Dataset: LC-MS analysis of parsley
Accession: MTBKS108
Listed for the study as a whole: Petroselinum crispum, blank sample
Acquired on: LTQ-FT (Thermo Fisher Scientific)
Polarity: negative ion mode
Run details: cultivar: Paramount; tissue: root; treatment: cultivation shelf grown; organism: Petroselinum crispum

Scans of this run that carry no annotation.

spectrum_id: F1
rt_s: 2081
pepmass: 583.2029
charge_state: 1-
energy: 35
mass_to_charge: [239.1715,293.2965,307.1571,327.2849,340.1956,348.3658,357.0928,360.8325,367.3641,375.3312,385.4180,397.1439,407.3312,421.2073,422.4409,439.7791,457.5477,461.5630,485.7025,487.0803,495.1585,503.1391,510.3855,519.4001,521.3017,522.2271,525.7909,529.8292,535.3137,537.6353,539.4165,547.2277,563.0351,565.2506,566.3331,574.5444]
I: [0.075,0.139,0.100,0.139,0.114,0.233,0.053,0.111,0.326,0.346,0.045,0.047,0.118,0.269,0.143,0.097,0.060,0.053,0.061,0.252,0.072,0.042,0.244,0.063,0.095,0.258,0.075,0.051,0.137,0.494,0.370,1.000,0.204,0.964,0.166,0.168]

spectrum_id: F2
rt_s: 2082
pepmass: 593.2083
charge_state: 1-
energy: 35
mass_to_charge: [257.1072,353.3146,367.1348,383.3546,393.3107,401.3283,431.4453,432.9409,435.1669,437.2231,439.2969,451.3994,472.8755,473.5114,477.6721,478.3430,479.4835,503.1452,506.1714,540.0204,547.3515,549.5405,557.6362,561.3450,563.4664,565.0888,575.2883]
I: [0.070,0.109,0.043,0.148,0.064,0.109,0.162,0.118,0.129,0.109,0.050,0.056,0.109,0.165,0.091,0.044,0.156,0.183,0.168,0.046,1.000,0.310,0.099,0.055,0.135,0.042,0.361]

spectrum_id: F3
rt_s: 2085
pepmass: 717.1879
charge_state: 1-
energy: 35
mass_to_charge: [272.2751,299.2111,395.2160,417.1915,439.3101,459.4072,477.2179,499.4004,537.4946,541.4296,555.3818,569.4776,587.4720,588.1221,595.2718,596.8173,602.0566,621.3076,631.2671,639.3087,654.0999,672.5857,673.3401,680.3878,698.4528,700.4633]
I: [0.044,0.176,0.102,0.151,0.085,0.070,0.085,0.159,0.040,0.069,0.313,0.109,0.088,0.065,0.048,0.110,0.067,0.063,0.069,0.042,0.081,0.202,0.727,0.054,1.000,0.077]

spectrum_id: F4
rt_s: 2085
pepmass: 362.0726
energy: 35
mass_to_charge: [162.8427,299.1844,344.2537]
I: [0.053,1.000,0.064]

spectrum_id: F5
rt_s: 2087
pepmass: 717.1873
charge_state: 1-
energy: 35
mass_to_charge: [299.1736,306.2115,334.8723,359.4170,378.4304,379.2061,416.9862,438.1956,441.2755,453.3151,461.2687,464.1099,469.5253,505.5310,509.3212,513.2726,525.0826,528.2503,530.7471,555.2193,567.5761,568.1990,579.2538,583.2003,595.1976,601.1042,601.7305,641.4271,653.4031,654.1972,673.4761,680.2198,681.4227,684.1705,698.5561,699.2321]
I: [0.132,0.056,0.260,0.069,0.054,0.110,0.276,0.132,0.159,0.055,0.111,0.120,0.078,0.072,0.119,0.054,0.210,0.162,0.131,0.165,0.118,0.051,0.240,0.175,0.160,0.094,0.086,0.072,0.182,0.051,0.650,0.171,0.200,0.100,1.000,0.636]

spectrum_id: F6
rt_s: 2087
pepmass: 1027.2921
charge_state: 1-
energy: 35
mass_to_charge: [475.4785,578.5330,669.4972,689.3320,727.0970,853.6974,937.1614,981.2268,1008.4995]
I: [0.165,0.311,0.057,0.429,0.069,0.145,0.214,0.142,1.000]

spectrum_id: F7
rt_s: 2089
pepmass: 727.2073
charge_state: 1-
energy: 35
mass_to_charge: [565.2919]
I: [1.000]

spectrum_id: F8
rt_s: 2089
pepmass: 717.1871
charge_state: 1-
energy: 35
mass_to_charge: [252.1118,357.3942,379.6957,417.3591,417.9779,423.9411,444.2537,449.3142,454.1414,535.5048,538.0768,541.8021,553.5351,555.4390,556.7272,557.4188,563.1635,568.6236,577.6993,580.3360,584.1516,586.1776,588.4296,589.2767,597.3742,598.3278,609.2893,630.4783,632.2650,638.2497,672.3325,673.5342,674.4140,681.7540,699.4813,700.4165]
I: [0.130,0.096,0.129,0.245,0.215,0.189,0.326,0.157,0.190,0.346,0.183,0.179,0.119,0.605,0.102,0.275,0.207,0.189,0.149,0.263,0.115,0.483,0.232,0.134,0.797,0.294,0.114,0.217,0.376,0.105,0.179,0.314,1.000,0.263,0.697,0.338]

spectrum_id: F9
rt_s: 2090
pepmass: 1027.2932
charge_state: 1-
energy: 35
mass_to_charge: [445.3813,470.2887,608.9941,938.6780,984.0562,1004.9105,1009.5319]
I: [0.201,0.400,0.191,0.204,1.000,0.304,0.402]

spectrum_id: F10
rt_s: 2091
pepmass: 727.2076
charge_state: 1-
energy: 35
mass_to_charge: [565.2842]
I: [1.000]

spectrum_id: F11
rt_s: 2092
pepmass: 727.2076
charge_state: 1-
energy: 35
mass_to_charge: [565.2571,566.2508]
I: [1.000,0.275]

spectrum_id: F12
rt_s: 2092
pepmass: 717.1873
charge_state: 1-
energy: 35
mass_to_charge: [253.1812,271.1867,299.2224,323.9827,324.9090,346.3634,376.0177,389.2923,391.4668,417.1714,422.0709,436.2771,437.4158,466.2646,500.0670,504.1953,506.3336,538.2276,540.8729,556.2173,580.2960,600.2957,612.1801,632.3370,644.7840,661.1165,671.9908,673.1732,674.2952,675.4976,681.5369,684.5900,686.2658,688.5956,699.3277,700.4193]
I: [0.103,0.107,0.161,0.136,0.251,0.122,0.275,0.136,0.088,0.110,0.098,0.163,0.156,0.231,0.093,0.124,0.135,0.093,0.250,0.324,0.434,0.131,0.300,0.122,0.090,0.269,0.257,0.228,1.000,0.087,0.211,0.087,0.161,0.145,0.490,0.354]

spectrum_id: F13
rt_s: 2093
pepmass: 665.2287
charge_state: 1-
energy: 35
mass_to_charge: [315.2272,341.1976,459.3214,477.2878,485.2207,503.2561,505.3266,521.4220,621.2858,647.3591]
I: [0.048,0.086,0.095,0.051,0.071,1.000,0.223,0.137,0.106,0.058]

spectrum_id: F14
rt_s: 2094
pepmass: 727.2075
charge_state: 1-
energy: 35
mass_to_charge: [565.3111,566.2635]
I: [1.000,0.267]

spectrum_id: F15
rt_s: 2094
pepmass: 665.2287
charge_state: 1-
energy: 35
mass_to_charge: [315.1671,341.2618,342.2152,459.1783,460.3162,478.3807,486.2955,503.2985,504.3000,505.3811,506.3206,521.2924,522.3093,621.3160,622.4006]
I: [0.043,0.047,0.044,0.089,0.070,0.066,0.043,1.000,0.490,0.245,0.130,0.134,0.070,0.083,0.075]

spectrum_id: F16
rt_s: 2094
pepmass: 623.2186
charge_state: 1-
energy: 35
mass_to_charge: [205.2506,273.3126,299.1155,305.9852,323.4008,347.2731,348.2867,359.1730,384.2030,390.2416,409.3739,432.0536,459.4045,462.2926,465.2823,476.2496,485.1591,486.2570,495.2154,500.2375,506.2003,509.5643,526.2384,533.2012,539.7289,543.5960,544.2167,564.1204,565.2390,578.2546,579.2368,580.2567,590.1574,593.4693,606.2945,608.9644]
I: [0.183,0.103,0.070,0.136,0.271,0.090,0.144,0.112,0.118,0.121,0.116,0.139,0.100,0.506,0.298,0.168,0.955,1.000,0.161,0.079,0.159,0.068,0.171,0.075,0.070,0.075,0.152,0.065,0.136,0.385,0.205,0.833,0.188,0.272,0.171,0.158]

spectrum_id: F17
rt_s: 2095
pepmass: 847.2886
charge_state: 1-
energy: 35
mass_to_charge: [299.1870,589.2451,637.2317,680.0583,707.0331,709.4244,720.3352,741.7762,751.5254,757.4660,803.3776]
I: [1.000,0.108,0.043,0.066,0.043,0.081,0.041,0.117,0.060,0.047,0.219]

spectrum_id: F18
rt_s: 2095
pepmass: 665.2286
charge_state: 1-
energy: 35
mass_to_charge: [341.2267,459.2767,477.4020,485.4115,503.2932,505.4052,521.4002,567.2935,621.2986]
I: [0.105,0.114,0.096,0.052,1.000,0.260,0.120,0.045,0.117]

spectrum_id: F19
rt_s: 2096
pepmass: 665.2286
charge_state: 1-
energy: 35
mass_to_charge: [315.2839,341.1250,459.2212,460.2491,477.2593,485.1828,503.2817,504.2977,505.2845,506.3401,521.3278,522.3408,621.2650,622.4276]
I: [0.044,0.078,0.060,0.046,0.043,0.058,1.000,0.370,0.253,0.131,0.142,0.045,0.105,0.047]

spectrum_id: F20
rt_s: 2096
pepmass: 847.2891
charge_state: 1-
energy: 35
mass_to_charge: [299.1506,486.1823,547.3428,589.0551,649.4699,685.1561,700.0968,718.2807,727.0710,751.3765,755.3899,803.3731,810.3660,828.6098,829.5978]
I: [1.000,0.043,0.082,0.085,0.093,0.095,0.085,0.211,0.061,0.078,0.088,0.208,0.106,0.198,0.143]

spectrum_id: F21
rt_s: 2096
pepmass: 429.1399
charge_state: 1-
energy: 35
mass_to_charge: [142.9004,147.9602,162.9235,179.0370,251.1208,266.0048,267.1847,383.0880,386.3145,399.2730,411.2568]
I: [0.090,0.045,0.118,0.453,1.000,0.062,0.207,0.054,0.043,0.071,0.111]

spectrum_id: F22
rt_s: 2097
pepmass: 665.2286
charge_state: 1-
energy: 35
mass_to_charge: [341.2126,343.2693,460.2289,461.2883,487.3456,503.2783,504.2935,505.2883,506.4368,507.4412,521.2528,522.3848,523.3550,576.2707,622.7551,623.4192,649.3618]
I: [0.083,0.042,0.081,0.126,0.070,0.365,1.000,0.809,0.195,0.152,0.048,0.109,0.081,0.043,0.097,0.143,0.067]

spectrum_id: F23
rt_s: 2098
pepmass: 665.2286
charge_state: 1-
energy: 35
mass_to_charge: [341.2119,342.2588,460.2923,461.3300,478.3958,486.2773,503.2907,504.3015,505.3055,506.3229,507.3298,522.3759,622.2725,623.2755]
I: [0.042,0.051,0.115,0.042,0.047,0.072,0.361,1.000,0.426,0.259,0.080,0.162,0.137,0.074]

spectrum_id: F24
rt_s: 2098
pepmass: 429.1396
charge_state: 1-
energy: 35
mass_to_charge: [147.9099,162.9738,178.8916,205.0621,248.2230,251.1817,266.3163,267.0996,341.3514,383.2086,385.2117,395.4855,399.2278,401.1699,411.3044]
I: [0.040,0.091,0.428,0.070,0.075,1.000,0.089,0.139,0.083,0.118,0.134,0.042,0.056,0.074,0.162]

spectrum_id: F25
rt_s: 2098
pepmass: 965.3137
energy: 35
mass_to_charge: [325.2475,327.7469,471.2454,527.5364,535.2796,546.8445,625.4150,664.2709,665.4453,719.1256,741.1287,767.5039,802.2843,899.6574,917.5517,921.5439,947.4219]
I: [0.063,0.386,0.388,0.291,0.157,0.433,0.093,0.530,0.896,0.099,0.217,0.130,0.560,0.609,0.160,0.212,1.000]

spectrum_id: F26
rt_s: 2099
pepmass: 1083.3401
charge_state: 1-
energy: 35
mass_to_charge: [414.2830,729.8075,891.3348,982.4037,1038.5647,1039.7552,1061.0405,1062.7393]
I: [0.303,0.294,1.000,0.308,0.443,0.835,0.469,0.202]

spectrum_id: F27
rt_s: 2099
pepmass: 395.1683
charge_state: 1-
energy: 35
mass_to_charge: [128.0958,145.0954,158.9936,180.7806,224.1955,241.1759,249.2985,262.9498,265.2175,266.1673,267.0563,291.3596,305.2187,307.3012,335.1265,349.1100,351.0649,377.1960,378.3979]
I: [0.041,0.042,0.045,0.068,0.150,0.510,0.330,0.051,0.067,0.365,0.183,0.077,0.051,0.060,0.063,0.294,0.120,1.000,0.056]

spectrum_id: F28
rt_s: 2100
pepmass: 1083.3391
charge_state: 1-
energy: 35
mass_to_charge: [441.1901,545.4587,557.0439,639.3258,748.1940,877.3326,915.3429,995.7140,1063.1193,1065.7142]
I: [0.790,0.207,0.767,0.444,0.192,0.139,0.182,0.946,1.000,0.333]

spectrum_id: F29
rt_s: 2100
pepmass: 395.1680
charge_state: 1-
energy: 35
mass_to_charge: [145.0076,206.1720,233.2124,241.1003,249.1272,265.1845,266.1968,266.9593,274.8972,305.1899,333.1478,335.1930,349.1423,350.1387,351.3167,353.2519,359.3974,367.3710,377.2028]
I: [0.110,0.094,0.235,0.463,0.254,0.151,0.307,0.304,0.072,0.135,0.188,0.060,0.276,0.095,0.226,0.080,0.046,0.093,1.000]

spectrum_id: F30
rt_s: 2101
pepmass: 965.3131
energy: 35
mass_to_charge: [360.1531,437.1550,442.9722,465.1522,593.6682,618.4315,663.8101,665.4188,689.5528,707.3752,715.6584,718.4666,775.1946,789.3043,795.1520,879.5040,921.2420,934.5056,942.7321,946.7078]
I: [0.282,0.303,0.176,0.201,0.203,0.513,0.350,0.348,0.128,0.312,0.751,0.175,0.329,0.312,0.382,0.334,0.275,1.000,0.984,0.935]

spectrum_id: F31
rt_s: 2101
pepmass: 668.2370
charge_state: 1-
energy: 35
mass_to_charge: [342.2305,343.2296,344.3203,460.1658,461.3973,462.3279,485.9666,487.1547,503.2145,504.2991,505.3171,506.3130,507.4088,508.3522,523.2515,524.2748,548.5362,623.2949,624.2488,650.3932]
I: [0.074,0.041,0.053,0.072,0.101,0.070,0.064,0.055,0.241,0.645,1.000,0.983,0.266,0.198,0.109,0.068,0.042,0.047,0.148,0.087]

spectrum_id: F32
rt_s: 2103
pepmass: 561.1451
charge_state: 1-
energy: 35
mass_to_charge: [192.9959,517.2964,543.3735]
I: [0.041,1.000,0.059]

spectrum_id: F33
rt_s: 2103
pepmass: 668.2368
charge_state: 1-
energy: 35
mass_to_charge: [315.3134,342.3782,343.2681,344.3351,384.3277,460.2354,461.3520,462.4935,487.3278,488.2675,503.2284,504.3154,505.2218,506.2650,507.2979,508.3199,519.4334,523.4026,524.3913,547.2923,622.2131,623.6727,624.4155,649.5772,650.4274]
I: [0.066,0.082,0.041,0.067,0.043,0.058,0.088,0.061,0.064,0.082,0.284,0.562,0.865,1.000,0.278,0.222,0.073,0.066,0.125,0.058,0.049,0.063,0.209,0.074,0.063]

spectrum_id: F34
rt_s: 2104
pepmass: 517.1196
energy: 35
mass_to_charge: [193.0359,235.0314,337.1922,355.0937,470.9616,473.3087,499.2036]
I: [0.269,0.044,0.912,1.000,0.070,0.408,0.050]

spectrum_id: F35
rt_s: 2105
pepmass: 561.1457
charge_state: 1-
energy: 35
mass_to_charge: [517.2764]
I: [1.000]

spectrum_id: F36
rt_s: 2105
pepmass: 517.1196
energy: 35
mass_to_charge: [193.0630,337.0757,355.1874,413.3475,473.2816,481.1216,499.2271]
I: [0.365,0.767,1.000,0.097,0.317,0.043,0.080]

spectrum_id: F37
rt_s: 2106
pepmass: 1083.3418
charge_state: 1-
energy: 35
mass_to_charge: [689.3105,968.5430,1040.3700,1066.2800]
I: [0.765,0.647,0.599,1.000]

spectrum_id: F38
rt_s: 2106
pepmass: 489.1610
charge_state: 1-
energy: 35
mass_to_charge: [195.1048,237.1223,357.1550,471.2215]
I: [1.000,0.163,0.104,0.088]

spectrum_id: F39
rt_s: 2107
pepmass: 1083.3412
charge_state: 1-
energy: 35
mass_to_charge: [666.0505,989.5309]
I: [0.272,1.000]

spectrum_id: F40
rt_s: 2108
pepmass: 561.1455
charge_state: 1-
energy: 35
mass_to_charge: [517.2599,518.2653,544.4149]
I: [0.076,1.000,0.048]
